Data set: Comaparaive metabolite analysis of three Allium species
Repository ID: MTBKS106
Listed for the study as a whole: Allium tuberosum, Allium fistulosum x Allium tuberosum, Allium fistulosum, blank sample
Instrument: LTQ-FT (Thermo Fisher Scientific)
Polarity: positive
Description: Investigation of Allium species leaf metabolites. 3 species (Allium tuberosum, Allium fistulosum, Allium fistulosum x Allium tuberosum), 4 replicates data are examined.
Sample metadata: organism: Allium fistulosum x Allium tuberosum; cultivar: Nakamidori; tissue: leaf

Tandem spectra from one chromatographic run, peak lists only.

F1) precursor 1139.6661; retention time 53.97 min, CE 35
#Mass	Relative [%]
1010.601	4
1053.501	3
1081.614	100
1082.686	9
1111.530	3
1121.611	34
1122.599	3

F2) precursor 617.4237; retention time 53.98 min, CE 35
#Mass	Relative [%]
221.185	11
286.160	14
287.274	13
377.363	11
379.341	11
524.364	29
525.497	37
559.330	14
598.563	45
599.534	100

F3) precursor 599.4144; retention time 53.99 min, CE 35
#Mass	Relative [%]
221.158	55
247.149	12
299.244	14
365.353	12
391.357	18
419.360	16
431.347	15
507.440	100
563.267	12
581.480	61

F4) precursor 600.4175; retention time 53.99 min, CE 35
#Mass	Relative [%]
221.131	49
223.190	12
391.305	21
419.326	18
507.312	100
508.404	31
543.247	12
563.459	12
581.383	58
582.517	25

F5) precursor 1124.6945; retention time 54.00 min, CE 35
#Mass	Relative [%]
994.485	5
995.559	8
1037.759	2
1038.706	4
1065.654	56
1066.627	100
1067.723	7
1096.677	4
1105.625	11
1106.666	25

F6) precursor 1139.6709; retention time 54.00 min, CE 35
#Mass	Relative [%]
1010.517	3
1053.649	4
1081.568	100
1082.620	9
1111.615	3
1121.565	38
1122.609	5

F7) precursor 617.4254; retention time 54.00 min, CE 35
#Mass	Relative [%]
221.251	17
286.218	12
317.379	12
523.363	16
524.230	31
525.479	26
559.254	14
581.458	13
598.427	38
599.510	100

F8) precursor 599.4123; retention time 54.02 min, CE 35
#Mass	Relative [%]
209.212	11
221.117	59
223.211	11
299.204	16
377.352	12
387.337	11
391.427	16
419.382	13
507.353	100
581.432	62

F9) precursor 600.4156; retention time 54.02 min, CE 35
#Mass	Relative [%]
207.091	11
221.123	55
391.186	20
419.241	14
431.276	12
507.322	100
508.387	33
563.427	16
581.361	81
582.358	30

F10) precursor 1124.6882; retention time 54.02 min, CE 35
#Mass	Relative [%]
863.546	2
994.692	5
995.709	6
1038.586	3
1065.670	58
1066.602	100
1067.618	7
1096.703	3
1105.684	15
1106.685	24

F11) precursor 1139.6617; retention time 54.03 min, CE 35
#Mass	Relative [%]
1010.651	4
1053.559	3
1081.585	100
1082.618	9
1111.619	3
1121.598	39
1122.708	5

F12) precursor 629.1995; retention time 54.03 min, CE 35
#Mass	Relative [%]
221.231	7
415.218	100
416.300	10
553.180	11
582.254	8
583.286	11
584.697	8
597.282	18
598.454	11
610.928	80

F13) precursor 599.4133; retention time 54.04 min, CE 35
#Mass	Relative [%]
207.187	12
209.234	10
221.118	47
299.245	9
377.143	10
387.257	11
391.297	19
507.422	100
563.378	11
581.481	58

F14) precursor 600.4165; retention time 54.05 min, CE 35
#Mass	Relative [%]
221.102	47
299.204	15
391.288	18
419.292	16
441.263	12
507.338	100
508.427	39
563.401	12
581.380	70
582.453	32

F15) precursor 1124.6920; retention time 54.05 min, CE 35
#Mass	Relative [%]
994.642	6
995.703	7
1038.685	4
1065.621	62
1066.629	100
1067.667	7
1095.671	3
1096.661	4
1105.783	16
1106.703	23

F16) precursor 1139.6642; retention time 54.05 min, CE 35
#Mass	Relative [%]
1010.600	3
1081.620	100
1082.632	10
1111.602	3
1121.626	39
1122.779	3

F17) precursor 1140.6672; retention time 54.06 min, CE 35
#Mass	Relative [%]
1010.571	4
1011.654	3
1053.659	3
1081.589	100
1082.635	67
1083.604	3
1111.638	3
1112.670	2
1121.647	39
1122.630	26

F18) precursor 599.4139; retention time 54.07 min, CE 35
#Mass	Relative [%]
221.116	35
223.160	9
281.278	10
299.299	16
387.381	10
391.298	14
431.329	12
507.313	100
563.346	11
581.415	49

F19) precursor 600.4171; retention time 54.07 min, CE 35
#Mass	Relative [%]
221.251	45
299.278	14
377.338	15
391.174	16
419.413	17
507.316	100
508.399	37
563.466	13
581.397	73
582.495	32

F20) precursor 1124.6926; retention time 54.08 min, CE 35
#Mass	Relative [%]
994.640	5
995.646	7
1037.735	3
1038.657	4
1065.667	56
1066.640	100
1067.690	8
1096.682	4
1105.801	16
1106.713	24

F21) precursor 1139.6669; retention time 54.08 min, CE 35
#Mass	Relative [%]
1010.462	4
1053.669	3
1081.565	100
1082.601	7
1111.521	2
1121.586	38

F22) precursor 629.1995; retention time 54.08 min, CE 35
#Mass	Relative [%]
221.228	5
396.718	6
415.178	100
416.260	8
504.807	3
537.265	7
582.477	6
597.059	10
610.383	12
611.336	19

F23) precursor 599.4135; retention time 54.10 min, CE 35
#Mass	Relative [%]
209.170	11
221.132	45
281.190	12
299.264	15
373.365	10
391.328	17
419.195	11
507.321	100
563.373	11
581.439	65

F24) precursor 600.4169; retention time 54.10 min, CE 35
#Mass	Relative [%]
221.087	48
299.332	14
391.316	20
419.339	12
431.390	11
507.282	100
508.400	37
563.379	17
581.378	73
582.327	30

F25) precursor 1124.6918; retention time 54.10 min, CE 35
#Mass	Relative [%]
994.559	4
995.567	7
1038.645	3
1065.609	61
1066.636	100
1067.703	5
1095.589	2
1096.612	3
1105.617	16
1106.649	24

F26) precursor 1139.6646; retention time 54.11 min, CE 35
#Mass	Relative [%]
1010.542	4
1053.650	2
1081.623	100
1082.613	8
1111.607	3
1121.650	40
1122.682	4

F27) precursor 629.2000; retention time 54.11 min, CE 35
#Mass	Relative [%]
327.209	12
355.127	7
371.403	8
415.173	100
416.286	17
555.368	7
593.393	7
597.152	25
610.559	24
611.386	44

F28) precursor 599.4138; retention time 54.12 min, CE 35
#Mass	Relative [%]
209.193	11
221.137	49
247.201	12
299.225	14
387.365	11
391.277	14
431.226	12
507.304	100
563.463	18
581.472	67

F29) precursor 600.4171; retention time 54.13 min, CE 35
#Mass	Relative [%]
209.175	16
221.127	36
299.275	12
365.316	14
391.197	18
507.363	100
508.464	28
563.374	17
581.353	76
582.410	25

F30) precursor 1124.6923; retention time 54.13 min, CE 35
#Mass	Relative [%]
994.827	4
995.806	7
1038.672	4
1065.603	39
1066.639	100
1067.689	6
1096.711	3
1105.673	9
1106.679	25

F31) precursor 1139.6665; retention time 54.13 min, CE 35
#Mass	Relative [%]
1010.532	4
1053.597	4
1081.570	100
1082.673	10
1111.547	2
1121.593	36
1122.653	4

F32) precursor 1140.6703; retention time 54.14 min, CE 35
#Mass	Relative [%]
1010.606	4
1011.593	3
1053.666	3
1081.595	100
1082.623	69
1083.634	4
1111.551	3
1112.602	2
1121.569	38
1122.612	30

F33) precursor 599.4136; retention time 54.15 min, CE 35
#Mass	Relative [%]
209.025	16
221.139	49
365.355	10
377.340	10
391.361	18
419.243	13
431.390	14
507.304	100
543.241	11
581.334	68

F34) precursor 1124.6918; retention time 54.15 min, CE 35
#Mass	Relative [%]
864.577	3
994.725	4
995.625	8
1038.644	4
1065.660	48
1066.628	100
1067.639	7
1096.647	3
1105.646	11
1106.631	25

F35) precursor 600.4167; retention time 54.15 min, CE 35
#Mass	Relative [%]
221.146	52
299.126	14
377.328	15
391.263	26
419.403	15
507.287	100
508.301	31
563.406	18
581.375	81
582.419	32

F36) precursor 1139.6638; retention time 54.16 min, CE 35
#Mass	Relative [%]
1010.542	5
1053.579	3
1081.607	100
1082.635	10
1111.662	3
1121.611	40
1122.715	4

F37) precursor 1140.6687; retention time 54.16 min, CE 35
#Mass	Relative [%]
1010.560	4
1011.611	4
1054.698	3
1081.589	84
1082.603	100
1083.607	5
1111.803	3
1112.682	3
1121.628	30
1122.610	40

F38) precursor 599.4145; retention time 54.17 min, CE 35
#Mass	Relative [%]
209.123	17
221.193	50
223.183	12
377.324	19
391.254	22
431.323	15
441.294	12
507.404	100
563.370	18
581.341	92

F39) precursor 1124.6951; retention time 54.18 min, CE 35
#Mass	Relative [%]
994.625	4
995.645	6
1038.639	3
1065.617	58
1066.610	100
1067.626	8
1096.626	4
1105.592	13
1106.620	23
1107.687	2

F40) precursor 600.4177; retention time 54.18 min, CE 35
#Mass	Relative [%]
221.180	58
247.236	18
299.168	17
377.268	18
391.390	21
431.266	20
507.309	100
508.314	41
581.332	94
582.417	42

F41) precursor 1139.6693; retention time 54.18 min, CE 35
#Mass	Relative [%]
1010.563	5
1053.606	4
1081.579	100
1082.776	8
1111.583	3
1121.592	34
1122.704	4

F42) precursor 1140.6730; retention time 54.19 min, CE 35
#Mass	Relative [%]
1010.676	4
1011.634	3
1053.635	3
1054.666	3
1081.596	100
1082.584	80
1083.582	6
1112.563	3
1121.584	39
1122.579	31

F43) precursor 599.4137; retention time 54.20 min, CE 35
#Mass	Relative [%]
221.225	51
299.168	16
377.335	17
391.239	18
419.302	20
431.428	25
507.290	100
541.431	16
563.476	19
581.409	82

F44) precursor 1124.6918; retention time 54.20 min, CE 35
#Mass	Relative [%]
863.501	2
994.613	4
995.649	6
1038.736	4
1065.690	61
1066.663	100
1067.613	5
1096.734	5
1105.625	13
1106.657	26

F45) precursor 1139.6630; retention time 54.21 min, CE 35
#Mass	Relative [%]
1010.602	4
1053.607	3
1081.559	100
1082.674	8
1111.709	3
1121.607	39
1122.704	2

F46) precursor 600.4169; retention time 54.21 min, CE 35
#Mass	Relative [%]
221.134	58
377.281	15
391.292	22
419.309	19
431.298	18
507.332	100
508.470	27
563.408	22
581.415	89
582.487	33

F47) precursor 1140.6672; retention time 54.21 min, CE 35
#Mass	Relative [%]
1010.574	4
1011.578	3
1054.638	3
1081.615	100
1082.585	79
1083.740	3
1111.641	3
1112.633	3
1121.580	37
1122.616	34

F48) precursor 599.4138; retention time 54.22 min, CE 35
#Mass	Relative [%]
209.147	13
221.170	44
299.205	16
377.384	13
391.249	24
431.272	18
441.359	14
507.378	100
563.400	15
581.395	82

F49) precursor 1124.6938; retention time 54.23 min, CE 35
#Mass	Relative [%]
994.504	5
995.582	7
1038.708	4
1065.610	63
1066.623	100
1067.721	4
1095.639	3
1096.632	4
1105.617	14
1106.670	27

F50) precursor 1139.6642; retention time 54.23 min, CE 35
#Mass	Relative [%]
1010.437	4
1081.569	100
1082.662	7
1111.582	3
1121.626	36
1122.637	3

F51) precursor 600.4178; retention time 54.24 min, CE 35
#Mass	Relative [%]
221.080	51
299.155	16
391.390	22
419.239	23
431.402	16
507.322	90
508.309	37
563.377	19
581.328	100
582.396	45

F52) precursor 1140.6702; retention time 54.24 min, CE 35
#Mass	Relative [%]
1010.655	4
1011.550	4
1053.555	3
1054.663	4
1081.590	88
1082.572	100
1083.644	5
1121.618	29
1122.630	43
1123.624	3

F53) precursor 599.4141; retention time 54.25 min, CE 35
#Mass	Relative [%]
221.207	42
281.192	12
299.192	14
365.416	12
377.288	11
391.337	20
431.378	15
507.275	100
563.465	16
581.419	79

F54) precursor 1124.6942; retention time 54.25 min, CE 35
#Mass	Relative [%]
994.589	4
995.619	7
1037.725	2
1038.667	4
1065.614	56
1066.630	100
1067.749	7
1096.636	3
1105.627	13
1106.678	25

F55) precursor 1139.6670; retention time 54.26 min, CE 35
#Mass	Relative [%]
1010.527	4
1053.566	4
1081.583	100
1082.699	10
1121.593	39
1122.727	4

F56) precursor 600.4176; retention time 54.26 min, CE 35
#Mass	Relative [%]
221.109	52
281.251	13
391.259	19
419.339	14
431.248	15
507.358	100
508.422	22
563.391	15
581.407	85
582.400	27

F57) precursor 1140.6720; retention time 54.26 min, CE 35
#Mass	Relative [%]
1010.536	4
1011.661	4
1054.628	3
1081.586	100
1082.626	95
1083.574	6
1111.582	3
1112.554	3
1121.603	37
1122.582	39

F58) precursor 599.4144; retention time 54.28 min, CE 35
#Mass	Relative [%]
221.196	45
299.239	20
377.210	14
391.244	22
419.377	13
431.357	13
489.341	14
507.402	100
563.508	16
581.439	80

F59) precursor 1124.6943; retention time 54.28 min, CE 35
#Mass	Relative [%]
994.621	6
995.597	8
1038.648	4
1065.779	86
1066.692	100
1067.630	7
1095.676	3
1096.739	3
1105.721	18
1106.658	27

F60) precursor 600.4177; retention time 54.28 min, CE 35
#Mass	Relative [%]
221.197	52
281.221	14
299.299	17
391.327	24
419.311	14
507.347	100
508.426	23
563.354	18
581.392	85
582.400	33
